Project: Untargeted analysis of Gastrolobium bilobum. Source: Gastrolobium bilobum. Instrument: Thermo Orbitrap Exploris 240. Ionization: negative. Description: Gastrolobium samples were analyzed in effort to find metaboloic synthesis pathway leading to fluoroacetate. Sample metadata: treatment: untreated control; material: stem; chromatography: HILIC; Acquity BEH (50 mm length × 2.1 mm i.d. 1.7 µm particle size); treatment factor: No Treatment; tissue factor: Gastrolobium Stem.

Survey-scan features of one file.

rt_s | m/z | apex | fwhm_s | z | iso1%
56 | 297.0405 | 5.9e4 | 5 | - | -
56 | 316.0547 | 5.4e4 | 4 | - | -
56 | 465.0822 | 1.1e5 | 3 | - | -
56 | 145.0507 | 4.7e4 | 4 | - | -
56 | 366.0932 | 1.0e5 | 4 | - | -
56 | 450.1982 | 8.4e4 | 2 | - | -
56 | 146.9231 | 6.9e4 | 2 | - | -
56 | 325.0927 | 4.6e4 | 3 | - | -
57 | 99.0087 | 3.3e5 | 2 | - | -
57 | 129.9364 | 1.6e5 | 14 | - | -
57 | 343.0459 | 5.1e4 | 6 | - | -
57 | 93.0079 | 4.3e5 | 3 | - | -
57 | 100.0041 | 5.8e4 | 4 | - | -
57 | 431.0597 | 4.5e4 | 4 | - | -
57 | 180.9731 | 7.0e4 | 21 | - | -
57 | 349.1033 | 9.8e4 | 3 | - | -
57 | 336.8589 | 4.7e4 | 4 | - | -
58 | 288.0055 | 4.7e4 | 3 | - | -
58 | 349.0777 | 8.5e4 | 3 | - | -
58 | 335.8910 | 4.7e4 | 4 | - | -
58 | 273.9421 | 6.5e4 | 2 | - | -
58 | 357.0142 | 5.1e4 | 2 | - | -
58 | 82.0285 | 4.8e4 | 1 | - | -
58 | 332.0963 | 7.0e4 | 2 | - | -
58 | 173.0818 | 4.9e4 | 2 | - | -
59 | 80.0016 | 5.3e4 | 1 | - | -
59 | 292.0310 | 1.0e5 | 7 | - | -
59 | 91.0096 | 7.9e4 | 3 | - | -
59 | 365.0721 | 6.6e4 | 3 | - | -
59 | 386.0729 | 6.6e4 | 3 | - | -
59 | 286.0909 | 1.3e5 | 3 | - | -
59 | 289.9242 | 5.1e4 | 2 | - | -
59 | 82.9719 | 4.5e4 | 1 | - | -
59 | 318.0285 | 1.6e5 | 2 | - | -
59 | 63.5041 | 5.1e4 | 4 | - | -
60 | 303.0811 | 1.5e5 | 2 | - | -
60 | 318.9322 | 6.7e4 | 1 | - | -
60 | 281.0991 | 3.4e5 | 3 | - | -
60 | 352.0885 | 8.7e4 | 2 | - | -
60 | 231.9241 | 7.2e4 | 3 | - | -
60 | 446.0390 | 7.0e4 | 2 | - | -
60 | 304.0287 | 6.9e4 | 4 | - | -
60 | 116.9285 | 2.1e5 | 6 | - | -
60 | 226.0124 | 7.5e4 | 2 | - | -
60 | 80.9161 | 7.1e4 | 5 | - | -
60 | 288.9496 | 5.0e4 | 2 | - | -
60 | 221.0189 | 4.9e4 | 2 | - | -
60 | 71.0138 | 2.0e5 | 1 | - | -
60 | 340.9216 | 1.0e5 | 7 | - | -
60 | 365.0733 | 9.1e4 | 2 | - | -
60 | 144.0020 | 8.4e4 | 1 | - | -
60 | 345.9634 | 7.0e4 | 4 | - | -
60 | 273.9608 | 6.6e4 | 2 | - | -
60 | 334.0779 | 6.2e4 | 1 | - | -
60 | 160.0616 | 6.4e4 | 2 | - | -
60 | 233.9363 | 6.3e4 | 1 | - | -
61 | 192.8405 | 4.9e4 | 2 | - | -
61 | 302.0652 | 8.3e4 | 3 | - | -
61 | 194.9058 | 6.4e4 | 2 | - | -
61 | 156.9754 | 5.8e4 | 3 | - | -
61 | 231.9393 | 9.0e4 | 4 | - | -
61 | 99.0109 | 6.0e4 | 1 | - | -
61 | 236.8304 | 5.9e4 | 3 | - | -
61 | 93.0205 | 1.9e5 | 1 | - | -
61 | 66.0098 | 9.8e4 | 8 | - | -
61 | 399.9352 | 7.5e4 | 1 | - | -
61 | 308.9556 | 1.3e5 | 5 | - | -
61 | 418.9553 | 1.1e5 | 4 | - | -
61 | 231.0774 | 8.5e4 | 4 | - | -
62 | 331.9479 | 3.1e5 | 5 | - | -
62 | 554.9966 | 2.4e5 | 7 | - | -
62 | 78.9190 | 1.5e5 | 1 | - | -
62 | 248.9218 | 1.2e5 | 1 | - | -
62 | 254.0377 | 1.1e5 | 4 | - | -
62 | 238.0092 | 8.7e4 | 4 | - | -
62 | 204.0855 | 8.0e4 | 5 | - | -
62 | 447.9588 | 2.5e5 | 4 | - | -
62 | 227.0104 | 1.9e5 | 4 | - | -
62 | 227.0544 | 1.5e5 | 3 | - | -
62 | 422.9270 | 8.5e4 | 3 | - | -
62 | 230.9676 | 7.9e4 | 5 | - | -
62 | 308.9841 | 2.1e5 | 5 | - | -
62 | 120.0315 | 1.8e5 | 2 | - | -
62 | 80.9169 | 1.8e5 | 4 | - | -
62 | 337.0190 | 1.4e5 | 4 | - | -
62 | 59.0133 | 8.7e4 | 4 | - | -
62 | 274.9816 | 5.6e4 | 1 | - | -
62 | 313.9373 | 5.6e4 | 1 | - | -
62 | 98.9391 | 5.1e4 | 1 | - | -
62 | 68.0016 | 1.7e5 | 1 | - | -
62 | 318.9321 | 8.0e4 | 3 | - | -
62 | 168.9894 | 6.5e4 | 1 | - | -
62 | 324.9580 | 1.3e5 | 5 | - | -
62 | 102.0196 | 8.1e4 | 5 | - | -
62 | 156.9754 | 7.7e4 | 2 | - | -
62 | 309.0464 | 2.6e5 | 5 | - | -
62 | 405.0062 | 1.9e5 | 7 | - | -
62 | 257.9868 | 1.6e5 | 5 | - | -
62 | 348.0150 | 9.8e4 | 2 | - | -
62 | 180.8420 | 6.1e4 | 1 | - | -
